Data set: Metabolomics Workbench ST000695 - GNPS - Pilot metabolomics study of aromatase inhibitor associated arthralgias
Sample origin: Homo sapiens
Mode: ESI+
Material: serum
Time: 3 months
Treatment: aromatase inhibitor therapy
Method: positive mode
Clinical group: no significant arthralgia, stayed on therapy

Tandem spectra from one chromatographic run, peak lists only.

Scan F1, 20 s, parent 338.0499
[71.035,227]
[73.031,43]
[88.059,147]
[90.055,24]
[105.084,34]
[124.035,25]
[126.027,23]
[141.059,20]
[143.054,17]
[177.034,957]
[179.030,999]
[194.056,29]
[196.056,17]
[230.037,49]
[232.030,71]
[283.031,74]
[283.045,23]
[285.031,159]

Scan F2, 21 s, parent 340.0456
[71.038,138]
[73.035,76]
[88.065,120]
[90.061,65]
[105.091,19]
[107.089,15]
[177.043,328]
[179.041,999]
[181.037,320]
[194.072,12]
[196.067,21]
[198.068,11]
[232.046,53]
[234.043,40]
[285.049,76]
[287.044,87]
[340.050,11]

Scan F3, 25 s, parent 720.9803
[112.895,441]
[114.892,229]
[136.939,268]
[268.832,268]
[270.828,443]
[276.906,310]
[278.900,523]
[292.877,633]
[294.874,999]
[300.943,293]
[308.850,246]
[442.893,244]
[458.885,623]
[524.736,484]
[540.725,545]
[540.878,507]
[556.853,695]
[622.719,437]

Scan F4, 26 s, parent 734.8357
[112.895,115]
[136.939,99]
[210.870,88]
[218.944,174]
[276.903,116]
[292.875,899]
[300.947,188]
[316.918,85]
[332.889,111]
[440.908,91]
[456.877,483]
[472.859,151]
[538.894,151]
[554.863,560]
[578.918,146]
[636.868,435]
[678.891,91]
[734.836,999]

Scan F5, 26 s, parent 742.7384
[136.940,402]
[218.945,574]
[234.918,353]
[292.877,295]
[300.946,999]
[316.919,685]
[398.918,226]
[464.780,234]
[464.960,297]
[480.926,652]
[496.892,394]
[546.788,296]
[546.958,210]
[562.763,475]
[562.923,723]
[578.901,583]
[644.930,394]
[742.739,499]

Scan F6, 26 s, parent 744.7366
[136.938,368]
[236.915,253]
[292.880,999]
[294.875,711]
[300.948,373]
[302.947,547]
[308.856,288]
[316.927,462]
[368.800,368]
[450.804,465]
[466.790,591]
[480.928,390]
[548.783,416]
[562.944,260]
[564.754,487]
[564.925,552]
[646.350,278]
[646.753,348]

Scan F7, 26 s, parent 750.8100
[112.894,142]
[136.939,105]
[234.919,127]
[292.873,999]
[300.950,145]
[308.849,97]
[316.919,330]
[374.874,95]
[390.852,166]
[456.883,304]
[472.851,460]
[554.861,443]
[570.839,545]
[586.799,127]
[594.852,102]
[652.824,124]
[652.841,147]
[750.812,939]

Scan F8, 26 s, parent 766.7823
[112.894,130]
[136.940,150]
[234.918,131]
[292.876,936]
[308.850,329]
[316.921,156]
[332.894,244]
[390.860,231]
[414.901,106]
[472.856,564]
[488.832,635]
[496.898,116]
[504.797,202]
[570.829,639]
[586.812,690]
[668.799,463]
[668.820,115]
[766.790,999]

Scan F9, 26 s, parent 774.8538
[136.940,146]
[218.942,207]
[234.917,199]
[300.945,216]
[308.852,31]
[316.921,682]
[332.892,233]
[398.922,218]
[414.897,189]
[480.925,221]
[496.902,526]
[512.870,144]
[578.905,406]
[594.876,663]
[610.862,114]
[676.880,242]
[692.838,34]
[774.852,999]

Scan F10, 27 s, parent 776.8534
[218.943,155]
[300.946,193]
[316.918,310]
[318.922,438]
[332.895,226]
[334.893,217]
[398.918,167]
[400.918,148]
[416.899,189]
[480.930,178]
[496.897,252]
[498.900,435]
[514.876,138]
[580.739,145]
[580.904,395]
[596.877,566]
[678.871,368]
[776.852,999]

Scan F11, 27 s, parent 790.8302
[136.939,143]
[218.944,182]
[234.916,440]
[300.946,106]
[316.921,962]
[332.893,513]
[398.927,157]
[414.897,621]
[430.875,86]
[496.900,608]
[512.879,694]
[528.842,86]
[594.875,713]
[594.913,83]
[610.852,697]
[692.853,278]
[741.432,140]
[790.833,999]

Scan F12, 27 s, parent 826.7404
[292.877,315]
[294.878,225]
[316.918,269]
[334.888,240]
[450.807,251]
[464.953,255]
[466.947,227]
[472.849,257]
[490.820,218]
[530.825,272]
[548.777,215]
[630.799,389]
[646.946,234]
[728.765,266]
[766.771,273]
[777.445,999]
[777.953,531]
[826.743,690]

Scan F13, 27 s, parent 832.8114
[234.914,131]
[292.872,651]
[300.946,149]
[316.920,367]
[390.863,236]
[456.883,503]
[472.861,369]
[488.825,228]
[496.892,266]
[554.854,584]
[570.820,202]
[636.867,369]
[652.836,360]
[734.815,369]
[734.849,353]
[783.480,212]
[783.964,273]
[832.808,999]

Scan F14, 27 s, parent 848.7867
[292.879,517]
[308.858,160]
[316.918,274]
[332.900,109]
[456.876,134]
[472.858,477]
[488.845,132]
[496.895,107]
[554.868,148]
[570.826,371]
[586.801,192]
[652.796,101]
[652.837,302]
[668.801,292]
[750.782,100]
[750.814,221]
[799.470,377]
[848.785,999]

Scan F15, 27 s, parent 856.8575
[136.941,84]
[218.942,170]
[234.917,128]
[300.949,179]
[316.921,513]
[332.895,129]
[398.925,288]
[480.926,508]
[496.904,337]
[562.932,164]
[578.905,644]
[594.877,234]
[660.899,249]
[676.879,441]
[692.858,110]
[758.881,487]
[807.467,111]
[856.855,999]

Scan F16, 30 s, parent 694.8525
[136.941,229]
[176.870,229]
[218.946,146]
[234.911,264]
[236.914,292]
[316.925,175]
[318.922,132]
[340.892,136]
[356.866,140]
[400.903,148]
[438.857,258]
[496.900,165]
[498.891,358]
[514.879,559]
[536.851,999]
[596.878,481]
[634.813,621]
[645.841,125]

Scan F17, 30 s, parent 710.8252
[136.942,110]
[176.877,550]
[218.937,279]
[234.920,48]
[316.929,168]
[332.894,115]
[334.880,230]
[334.898,115]
[356.845,178]
[414.906,192]
[425.144,130]
[430.872,131]
[454.816,67]
[514.863,999]
[612.849,934]
[612.874,117]
[650.784,762]
[650.843,160]

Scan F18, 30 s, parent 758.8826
[136.939,86]
[184.073,33]
[218.938,73]
[300.946,256]
[316.914,395]
[398.925,197]
[414.895,151]
[464.773,212]
[480.926,756]
[562.942,263]
[578.891,999]
[660.905,122]
[758.887,267]

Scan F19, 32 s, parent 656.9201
[59.052,17]
[89.061,27]
[145.119,18]
[176.888,19]
[277.199,12]
[332.812,27]
[334.862,27]
[376.920,42]
[394.905,63]
[416.874,89]
[425.132,340]
[426.137,75]
[453.169,31]
[552.793,17]
[558.902,52]
[603.416,18]
[648.405,74]
[656.920,999]

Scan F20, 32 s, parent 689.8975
[409.162,136]
[425.136,427]
[426.158,15]
[453.161,46]
[453.180,61]
[689.897,999]

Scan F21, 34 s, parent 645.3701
[231.107,21]
[347.078,17]
[409.153,33]
[416.202,19]
[425.134,177]
[426.147,88]
[427.139,191]
[437.188,29]
[453.168,284]
[454.171,87]
[645.375,999]

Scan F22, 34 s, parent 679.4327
[119.082,5]
[175.134,7]
[293.163,25]
[409.158,30]
[415.208,10]
[416.220,111]
[425.123,44]
[425.140,131]
[426.146,71]
[427.126,82]
[433.225,21]
[433.250,31]
[437.189,176]
[453.172,509]
[455.183,65]
[619.151,25]
[679.425,999]

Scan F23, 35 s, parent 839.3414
[425.136,250]
[453.168,999]
[839.339,112]

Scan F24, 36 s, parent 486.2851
[59.054,100]
[89.062,185]
[100.114,239]
[133.082,100]
[143.143,34]
[145.128,104]
[177.113,153]
[189.152,238]
[441.213,121]
[469.348,999]
[486.280,931]

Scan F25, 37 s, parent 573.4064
[89.061,40]
[124.991,70]
[133.087,76]
[159.141,33]
[177.115,38]
[201.055,32]
[233.052,35]
[259.059,37]
[286.143,102]
[287.139,39]
[371.246,155]
[437.207,36]
[453.156,73]
[453.164,119]
[513.179,999]
[513.207,39]
[564.899,109]
[573.412,965]

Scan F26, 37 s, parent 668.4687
[119.087,56]
[133.088,32]
[159.133,52]
[177.112,18]
[195.037,19]
[253.090,44]
[254.170,66]
[254.215,11]
[415.196,14]
[437.195,43]
[438.186,130]
[453.157,73]
[454.166,88]
[473.265,45]
[474.268,331]
[659.944,35]
[666.244,142]
[668.468,999]

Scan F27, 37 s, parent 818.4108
[105.072,13]
[119.086,97]
[135.080,31]
[267.121,18]
[281.139,56]
[387.182,210]
[404.206,137]
[415.211,999]
[432.236,574]
[453.168,15]
[818.413,153]

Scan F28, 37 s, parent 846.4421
[119.087,105]
[135.081,29]
[281.139,63]
[295.118,16]
[397.201,15]
[415.211,999]
[432.238,394]
[846.441,156]

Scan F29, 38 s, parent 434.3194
[69.035,12]
[107.086,32]
[108.090,18]
[119.086,400]
[120.089,264]
[121.092,73]
[129.055,17]
[135.080,146]
[136.084,106]
[137.086,41]
[147.065,15]
[281.140,19]
[282.142,47]
[283.144,70]
[297.124,13]
[399.204,24]
[416.215,34]
[417.217,999]

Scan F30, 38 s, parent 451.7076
[108.092,38]
[398.322,147]
[416.312,790]
[416.334,376]
[434.332,999]
